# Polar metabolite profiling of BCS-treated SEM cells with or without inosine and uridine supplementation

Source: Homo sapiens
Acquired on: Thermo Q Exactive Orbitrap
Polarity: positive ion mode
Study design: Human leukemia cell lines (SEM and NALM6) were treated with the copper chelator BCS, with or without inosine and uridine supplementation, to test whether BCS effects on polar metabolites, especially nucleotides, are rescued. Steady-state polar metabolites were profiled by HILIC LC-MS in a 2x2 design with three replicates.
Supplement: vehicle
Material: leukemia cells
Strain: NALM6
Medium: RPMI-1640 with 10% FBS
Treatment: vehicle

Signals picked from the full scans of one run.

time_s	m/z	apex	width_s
505	187.081	2.7e5	16
505	324.023	1.6e5	21
506	148.050	8.4e5	9
506	106.086	4.9e5	14
506	71.073	2.5e5	5
507	155.042	7.1e5	11
507	368.091	6.3e5	14
507	153.071	5.9e5	14
507	507.113	4.7e5	13
507	355.068	2.4e5	14
507	442.037	2.3e5	43
507	125.090	1.6e5	41
508	131.047	7.8e5	14
508	89.055	6.0e5	11
508	331.069	3.7e5	10
508	184.048	3.0e5	34
509	107.065	6.0e5	13
509	222.029	4.6e5	9
509	397.164	4.2e5	25
509	184.100	4.1e5	18
509	339.107	3.7e5	8
509	166.062	2.7e5	13
509	332.078	2.6e5	11
509	415.008	2.5e5	21
509	377.166	2.0e5	147
509	73.028	1.1e5	11
510	130.090	7.8e5	5
510	184.094	4.5e5	10
510	148.075	4.4e5	7
510	375.091	3.2e5	13
510	80.049	3.2e5	10
510	532.385	2.9e5	59
510	75.031	2.8e5	16
510	130.061	2.0e5	16
512	249.108	7.3e5	9
512	86.096	6.3e5	7
512	148.070	6.2e5	14
512	184.087	6.1e5	34
512	186.052	5.7e5	15
512	172.080	3.9e5	14
512	146.165	3.8e5	44
512	172.061	2.7e5	17
513	123.100	2.5e5	26
514	98.984	8.3e5	7
514	130.046	8.3e5	9
514	399.129	6.7e5	9
514	392.062	4.1e5	15
514	136.039	3.7e5	38
514	120.044	2.9e5	28
514	482.405	1.9e5	61
514	170.096	1.7e5	37
514	81.045	1.2e5	7
515	400.080	4.2e5	10
515	281.061	3.3e5	39
515	436.088	2.1e5	7
515	431.118	1.8e5	6
516	409.076	4.1e5	31
516	79.043	2.9e5	8
516	664.460	2.7e5	117
516	295.211	1.6e5	67
516	414.104	1.5e5	18
516	127.050	1.5e5	11
516	138.091	1.3e5	11
516	182.887	1.2e5	8
517	86.096	4.9e5	15
517	710.116	2.9e5	10
517	426.103	2.8e5	10
517	576.410	2.7e5	14
517	129.102	2.0e5	77
517	138.055	1.9e5	13
517	405.197	1.8e5	10
519	313.143	5.0e5	204
519	460.203	2.5e5	80
519	422.337	1.3e5	14
520	345.105	5.9e5	14
520	720.123	3.0e5	10
520	131.118	2.9e5	37
520	264.047	2.2e5	35
520	176.055	1.3e5	35
520	114.066	1.3e5	16
521	691.137	4.6e5	16
521	298.096	3.8e5	28
521	505.108	3.7e5	18
521	505.100	3.3e5	6
521	307.078	3.1e5	15
521	107.053	2.0e5	8
522	543.026	2.0e5	22
522	256.175	1.9e5	60
522	664.115	1.6e5	13
522	504.767	1.4e5	10
522	179.064	1.3e5	7
522	123.080	1.2e5	16
522	242.066	1.2e5	21
522	209.154	1.1e5	7
522	194.103	1.0e5	13
522	190.050	9.0e4	8
523	309.227	3.0e5	69
523	630.083	2.5e5	20
523	272.999	1.5e5	13
523	168.065	1.4e5	10
